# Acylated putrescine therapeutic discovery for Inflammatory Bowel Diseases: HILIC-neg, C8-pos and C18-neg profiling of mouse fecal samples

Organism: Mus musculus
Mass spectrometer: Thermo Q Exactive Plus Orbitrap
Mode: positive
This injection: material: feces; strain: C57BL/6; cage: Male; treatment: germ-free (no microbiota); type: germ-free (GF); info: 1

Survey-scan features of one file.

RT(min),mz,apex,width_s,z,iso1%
9.19,675.757,3.6e5,5,-,-
9.19,695.596,2.6e5,2,1,53
9.19,686.763,2.1e5,3,2,67
9.20,735.589,3.5e5,4,1,63
9.20,762.558,2.5e5,4,1,73
9.20,682.633,4.3e5,5,1,54
9.21,949.536,3.0e5,3,3,138
9.21,554.550,2.9e5,6,1,42
9.22,600.555,8.0e5,5,1,47
9.23,607.469,3.1e5,4,1,54
9.25,674.513,7.3e5,3,1,43
9.25,381.297,4.1e5,93,-,-
9.26,802.675,1.1e6,4,1,48
9.26,693.562,1.1e6,5,1,48
9.26,624.555,4.6e5,4,1,49
9.26,728.558,4.2e5,5,-,-
9.26,688.607,2.9e5,6,1,49
9.27,629.511,5.7e5,4,1,49
9.27,746.568,7.1e5,4,1,50
9.27,706.420,5.7e5,4,2,85
9.27,810.597,3.9e5,3,1,45
9.27,752.558,5.0e5,4,1,49
9.28,366.139,3.0e5,4,-,-
9.29,756.649,2.3e5,4,1,53
9.29,761.604,5.7e5,3,1,54
9.29,662.571,3.3e5,6,-,-
9.30,668.654,3.0e5,4,1,43
9.30,667.526,5.2e5,5,1,42
9.31,850.673,3.5e5,3,1,58
9.31,678.599,5.1e5,3,1,44
9.32,857.603,2.2e5,3,1,58
9.33,828.691,2.2e5,3,1,55
9.34,656.617,6.0e5,4,1,45
9.34,817.611,4.5e5,3,1,64
9.34,542.550,2.1e5,3,1,34
9.34,313.273,1.2e6,4,1,20
9.34,339.288,9.0e5,3,1,23
9.34,653.582,2.4e5,3,1,49
9.35,1006.739,4.5e5,3,1,57
9.35,595.529,4.4e5,3,-,-
9.35,822.641,4.1e5,4,1,64
9.36,670.633,3.9e5,3,1,50
9.36,411.398,3.6e5,4,-,-
9.36,814.631,3.3e5,6,1,56
9.36,800.659,3.0e5,4,1,59
9.37,428.424,6.8e5,4,1,35
9.37,545.508,5.5e5,3,1,45
9.37,594.561,5.1e5,3,1,45
9.37,623.500,2.1e5,4,1,53
9.38,598.558,5.5e5,4,1,48
9.38,585.500,1.1e6,3,1,45
9.38,601.474,2.1e5,3,1,50
9.39,682.633,5.7e5,4,1,46
9.39,704.615,4.8e5,4,1,54
9.39,552.513,3.1e5,3,1,50
9.39,655.526,2.3e5,3,1,40
9.39,599.500,2.2e5,3,1,31
9.39,683.596,3.3e5,6,1,49
9.39,700.645,2.2e5,3,1,47
9.40,880.684,3.0e5,3,1,55
9.40,858.702,2.1e5,3,1,75
9.40,601.516,2.9e5,4,1,43
9.41,533.528,2.1e5,4,1,42
9.41,551.539,5.5e5,4,1,38
9.42,579.533,2.7e5,5,-,-
9.42,573.521,2.1e5,5,1,44
9.43,618.579,2.7e5,3,1,35
9.43,866.668,6.2e5,3,1,54
9.43,844.686,4.7e5,4,1,59
9.43,596.596,3.6e5,5,1,41
9.46,838.673,1.1e6,4,1,58
9.46,603.533,1.1e6,4,1,45
9.46,679.597,2.1e5,3,1,60
9.47,339.288,1.1e6,3,1,23
9.47,545.507,6.5e5,4,1,43
9.47,816.691,1.0e6,3,1,51
9.47,621.544,3.3e5,3,1,42
9.48,594.581,5.2e5,3,1,48
9.48,341.304,3.5e5,4,-,-
9.49,824.657,2.8e5,5,1,49
9.50,640.622,7.5e5,4,1,50
9.50,642.584,6.3e5,4,-,-
9.51,662.604,5.8e5,4,1,47
9.51,494.492,5.2e5,4,1,37
9.51,593.597,5.0e5,4,1,36
9.51,279.231,3.1e5,6,1,21
9.52,693.618,2.2e5,3,-,-
9.52,670.633,4.9e5,4,1,46
9.53,692.615,4.2e5,4,-,-
9.54,730.573,3.9e5,4,1,52
9.55,628.551,2.5e5,7,-,-
9.55,631.526,2.2e5,4,1,41
9.56,684.649,5.9e5,4,1,45
9.56,666.638,3.9e5,3,1,44
9.56,688.620,3.7e5,3,1,48
9.56,670.545,1.0e6,4,1,22
9.57,678.602,3.1e5,3,1,49
9.57,857.603,2.4e5,3,1,60
9.58,685.515,2.5e5,4,1,44
9.58,894.700,2.3e5,4,1,69
9.58,852.649,2.2e5,4,1,63
9.58,679.430,4.1e5,4,1,53
9.60,628.586,9.3e5,5,1,42
9.60,682.633,4.7e5,4,1,49
9.60,704.615,4.6e5,4,1,48
9.60,808.663,3.6e5,4,-,-
9.62,809.667,2.1e5,3,-,-
9.63,635.500,7.0e5,6,1,39
9.63,341.304,3.3e5,6,1,24
9.63,832.608,2.0e5,6,1,75
9.64,787.666,3.4e5,4,1,55
9.64,721.592,2.3e5,6,-,-
9.66,580.602,2.2e5,4,1,41
9.67,830.707,9.5e5,3,1,54
9.67,601.516,2.1e5,4,1,46
9.68,626.590,2.4e5,3,1,44
9.68,813.683,3.4e5,4,1,54
9.69,655.642,2.6e5,4,-,-
9.72,654.639,5.8e5,4,-,-
9.72,676.620,5.3e5,4,1,48
9.72,620.597,2.6e5,3,1,34
9.72,861.721,2.3e5,5,1,26
9.72,707.634,6.2e5,4,1,25
9.72,882.699,5.0e5,5,-,-
9.72,600.571,2.5e5,4,1,39
9.74,684.649,1.3e6,4,1,43
9.74,536.437,3.6e5,4,1,43
9.74,567.455,3.7e5,4,1,43
9.74,883.703,2.8e5,6,1,35
9.75,860.717,3.7e5,5,-,-
9.76,813.567,4.8e5,5,1,57
9.76,654.602,3.9e5,4,1,45
9.76,850.673,2.8e5,4,1,56
9.76,661.516,4.0e5,4,1,42
9.77,666.638,2.3e5,5,1,42
9.77,613.405,2.1e5,4,2,68
9.77,951.932,2.1e5,5,-,-
9.78,951.598,3.1e5,4,1,13
9.78,686.605,3.5e5,4,1,46
9.79,664.623,2.8e5,4,1,48
9.79,680.582,2.8e5,4,1,44
9.80,648.572,3.5e5,4,-,-
9.81,596.597,4.7e5,4,1,43
9.81,449.153,3.2e5,124,-,-
9.81,822.679,2.0e5,4,1,55
9.83,859.642,2.3e5,4,-,-
9.83,353.266,4.1e5,124,-,-
9.83,629.547,3.3e5,4,1,45
9.84,573.521,7.1e5,4,1,40
9.84,551.539,4.0e5,4,1,41
9.84,775.563,8.7e5,3,1,53
9.85,770.607,4.7e5,3,1,58
9.85,568.566,2.1e5,4,1,43
9.85,784.623,5.6e5,3,1,66
9.85,624.627,3.5e5,5,1,37
9.85,646.610,3.0e5,4,1,43
9.85,376.297,2.2e5,91,-,-
9.86,252.045,2.1e5,118,-,-
9.87,575.480,3.1e5,3,1,38
9.87,852.688,2.9e5,5,-,-
9.88,570.524,3.8e5,4,1,41
9.88,719.594,3.0e5,4,1,52
9.88,561.521,2.1e5,5,-,-
9.89,671.558,1.2e6,6,1,44
9.89,714.639,4.1e5,3,1,42
9.89,666.602,8.0e5,6,1,45
9.91,644.594,7.0e5,4,1,44
9.92,896.715,7.1e5,3,1,60
9.92,874.733,5.9e5,3,1,54
9.93,732.613,3.6e5,3,-,-
9.93,847.641,3.2e5,4,1,64
9.93,599.537,2.1e5,3,1,47
9.93,737.568,3.1e5,3,1,50
9.93,720.647,2.7e5,4,1,49
9.94,465.466,5.3e5,4,1,32
9.94,487.448,2.3e5,4,-,-
9.94,698.664,2.9e5,4,1,57
9.95,835.642,3.5e5,4,1,57
9.95,740.654,2.4e5,4,1,51
9.96,656.581,3.5e5,6,1,53
9.96,688.620,6.0e5,4,1,50
9.96,666.638,5.5e5,4,-,-
9.97,702.636,3.0e5,4,1,44
9.97,697.573,2.1e5,4,1,47
9.97,680.654,2.8e5,4,1,45
9.97,685.412,9.1e5,3,1,43
9.97,667.642,2.5e5,4,-,-
9.98,669.440,6.8e5,3,1,45
10.00,607.565,9.0e5,4,1,41
10.00,652.659,4.3e5,4,1,47
10.00,674.641,2.3e5,4,1,43
10.01,565.554,2.2e5,5,-,-
10.02,587.537,3.5e5,5,1,42
10.02,663.531,3.3e5,6,1,37
10.02,880.720,2.4e5,3,1,52
10.02,643.606,8.1e5,6,-,-
10.02,656.618,3.2e5,6,-,-
10.04,540.468,5.5e5,4,-,-
10.04,541.473,3.5e5,4,1,28
10.04,341.304,3.0e5,7,1,21
10.04,571.487,3.0e5,4,1,48
10.04,815.699,2.6e5,4,-,-
10.06,823.641,9.7e5,4,1,58
10.06,682.598,2.0e5,3,1,46
10.06,631.563,1.1e6,4,1,43
10.06,818.686,5.7e5,3,1,59
10.06,638.643,2.5e5,5,1,51
10.07,609.581,5.9e5,3,1,45
10.07,856.701,6.0e5,3,1,57
10.07,626.607,2.5e5,4,1,46
10.09,861.657,1.1e6,4,1,60
10.09,553.555,3.6e5,5,1,41
10.09,749.547,3.4e5,3,1,56
10.09,744.592,3.2e5,4,1,54
10.09,575.537,5.3e5,5,1,44
10.09,835.641,2.6e5,4,1,54
10.10,636.628,7.8e5,4,1,44
10.10,682.670,4.2e5,5,1,47
10.10,658.610,3.6e5,3,1,45
10.11,704.652,3.5e5,4,1,48
10.12,536.437,8.7e5,4,1,54
10.12,648.628,5.7e5,4,1,46
10.12,712.681,2.8e5,5,-,-
10.12,670.611,2.5e5,3,1,51
10.13,915.703,2.1e5,10,1,65
10.13,734.663,2.5e5,5,1,48
10.14,584.561,2.6e5,5,-,-
10.14,540.468,3.3e5,4,-,-
10.15,672.626,3.9e5,6,1,43
10.16,522.524,7.1e5,4,1,39
10.16,620.576,6.9e5,4,1,52
10.16,673.573,3.9e5,4,1,44
10.16,625.531,2.0e5,3,1,49
10.17,527.479,3.6e5,4,1,36
10.17,668.618,3.0e5,3,1,42
10.17,538.453,3.9e5,4,-,-
10.17,569.471,3.4e5,9,1,42
10.18,662.586,2.7e5,4,1,53
10.21,624.628,2.1e5,5,-,-
10.21,601.553,4.7e5,6,1,44
10.21,579.571,3.0e5,6,1,42
10.21,654.621,2.8e5,3,1,50
10.22,397.382,4.3e5,4,1,29
10.22,853.630,2.0e5,4,1,49
10.25,653.663,3.2e5,7,1,28
10.25,279.231,2.3e5,9,-,-
10.26,589.552,4.7e5,5,1,44
10.26,567.571,3.5e5,5,1,41
10.26,674.640,4.8e5,7,1,53
10.26,712.659,2.4e5,4,1,47
10.27,548.539,2.1e5,4,1,43
10.29,684.613,2.5e5,11,-,-
10.29,524.540,2.0e5,4,1,37
10.30,718.667,4.2e5,5,1,54
10.30,542.484,2.4e5,7,-,-
10.30,694.634,4.1e5,4,1,47
10.30,681.686,2.9e5,4,1,47
10.30,543.492,7.4e5,8,1,47
10.30,696.685,6.5e5,4,1,53
10.30,699.590,5.3e5,4,1,47
10.30,565.474,2.5e5,7,-,-
10.30,581.449,2.1e5,7,1,51
10.31,1058.998,3.3e5,20,1,76
10.33,744.592,8.4e5,4,1,52
10.33,760.645,2.8e5,3,1,51
10.33,613.570,5.7e5,3,1,60
10.33,749.547,5.2e5,3,1,42
10.33,758.608,2.0e5,4,1,59
10.34,669.536,7.7e5,4,1,51
10.34,741.614,2.2e5,3,-,-
10.34,863.673,3.8e5,4,1,61
10.34,630.597,3.2e5,3,-,-
10.34,858.718,2.2e5,4,1,53
10.35,839.672,2.6e5,4,-,-
10.35,917.719,1.1e6,6,1,66
10.36,912.764,7.1e5,6,1,70
10.38,686.641,7.1e5,4,1,48
10.38,664.659,7.0e5,4,1,49
10.38,611.596,2.7e5,4,1,48
10.38,633.579,4.6e5,4,1,42
10.38,749.584,3.3e5,4,-,-
10.38,593.585,2.8e5,6,1,41
10.38,744.628,8.4e5,4,1,60
10.39,750.586,2.2e5,3,1,23
10.41,915.705,2.9e5,6,1,63
10.41,910.749,4.0e5,6,1,67
10.41,615.568,3.5e5,7,1,51
10.44,741.615,2.6e5,3,1,63
10.46,637.612,1.1e6,4,1,47
10.46,654.639,6.3e5,4,1,41
10.46,688.657,4.7e5,4,-,-
10.46,668.654,3.4e5,5,1,45
10.46,619.601,2.9e5,4,1,42
10.47,603.568,4.1e5,7,1,47
10.47,576.550,1.2e6,4,1,43
10.47,567.489,7.9e5,6,1,50
10.48,666.675,6.9e5,4,1,52
10.48,828.685,3.1e5,4,1,70
10.48,463.429,2.5e5,4,1,31
10.48,689.661,2.0e5,4,-,-
10.48,581.586,3.7e5,6,-,-
10.49,690.581,3.4e5,5,1,49
10.49,835.599,2.5e5,4,1,59
10.50,664.659,1.2e6,4,1,47
10.50,686.641,4.4e5,4,1,51
10.50,821.637,3.8e5,5,1,45
10.52,662.623,5.4e5,3,1,57
10.53,667.578,3.6e5,4,1,52
10.54,886.749,4.0e5,5,1,63
10.54,891.704,3.0e5,5,1,57
10.54,700.657,6.2e5,6,1,48
10.54,612.593,2.1e5,4,-,-
10.55,678.675,5.7e5,5,1,50
10.59,550.555,2.4e5,5,1,38
10.59,630.587,2.2e5,6,1,26
10.59,919.735,5.8e5,6,1,67
10.59,914.780,3.8e5,8,-,-
10.59,607.602,2.5e5,7,1,53
10.59,865.689,2.1e5,4,1,66
10.60,629.584,4.2e5,6,-,-
10.60,705.615,3.1e5,4,1,48
10.60,829.705,2.7e5,3,1,62
10.61,869.721,5.8e5,4,1,59
10.61,864.765,4.2e5,4,1,60
10.61,638.587,3.0e5,3,1,49
10.61,915.783,2.5e5,8,-,-
10.61,409.382,2.3e5,9,-,-
10.61,643.542,2.1e5,3,1,50
10.62,712.642,2.7e5,6,-,-
10.62,581.526,2.5e5,4,1,44
10.63,576.571,3.3e5,3,1,42
10.64,702.672,7.7e5,4,1,48
10.65,680.690,1.1e6,4,1,51
10.65,841.609,9.1e5,4,1,56
10.65,819.627,4.3e5,4,1,54
10.65,775.578,3.7e5,4,1,68
10.65,768.664,3.0e5,4,1,69
10.65,850.669,2.5e5,4,1,68
10.65,857.583,2.1e5,4,1,60
10.65,836.654,7.0e5,3,1,61
10.65,831.663,3.7e5,4,-,-
10.66,830.656,2.6e5,7,-,-
10.67,617.584,4.1e5,6,1,42
10.67,595.602,2.9e5,6,1,49
10.68,666.581,2.9e5,5,1,49
10.69,700.657,6.2e5,4,1,46
10.69,727.621,3.7e5,3,1,47
10.69,722.665,2.6e5,4,1,48
10.70,895.735,6.4e5,5,1,62
10.71,890.780,5.2e5,4,1,67
10.73,551.424,5.3e5,5,1,42
10.74,912.764,6.2e5,4,1,62
10.74,917.720,4.5e5,5,1,64
10.75,864.739,2.5e5,3,1,70
10.75,279.231,2.0e5,13,-,-
10.76,661.610,7.4e5,4,1,50
10.76,639.628,5.1e5,4,1,47
10.77,621.616,2.9e5,6,1,45
10.78,826.670,1.0e6,4,1,60
10.78,833.583,6.6e5,4,1,69
10.78,816.602,2.5e5,3,-,-
10.78,614.587,2.1e5,4,1,41
10.80,643.599,2.5e5,7,1,53
10.82,921.750,2.3e5,8,-,-
10.83,682.670,4.1e5,4,1,45
10.84,665.643,6.2e5,4,1,46
10.84,787.601,3.9e5,3,-,-
10.84,783.647,2.7e5,4,1,39
10.84,696.685,2.6e5,5,1,48
10.85,1024.802,2.1e5,4,1,69
10.86,782.644,4.9e5,4,-,-
10.86,715.599,4.1e5,6,1,50
10.86,397.382,2.6e5,8,-,-
10.86,788.604,2.1e5,3,1,33
10.87,693.593,4.3e5,4,-,-
10.88,766.649,3.6e5,4,1,59
10.88,631.600,3.4e5,7,-,-
10.88,771.604,3.4e5,4,-,-
10.88,694.596,2.3e5,4,1,28
10.88,888.764,3.7e5,4,1,61
10.88,893.720,3.2e5,4,1,60
10.88,702.654,3.0e5,4,1,54
10.88,609.618,2.3e5,6,-,-
10.89,895.735,5.3e5,4,1,64
10.89,890.779,2.9e5,5,1,52
10.89,840.741,3.1e5,5,1,58
10.89,645.557,2.3e5,4,1,49
10.90,640.602,2.5e5,4,1,45
10.91,713.641,3.4e5,4,-,-
10.94,361.326,6.6e5,124,-,-
10.94,278.245,3.5e5,118,-,-
10.94,897.748,2.2e5,6,1,47
10.95,657.615,2.6e5,6,-,-
10.96,627.511,4.2e5,3,1,50
10.96,921.750,3.3e5,4,1,62
10.96,746.634,2.3e5,3,-,-
10.96,741.678,4.0e5,4,1,29
10.96,772.612,2.5e5,3,-,-
10.97,789.593,2.7e5,3,1,63
10.98,768.664,1.0e6,4,1,60
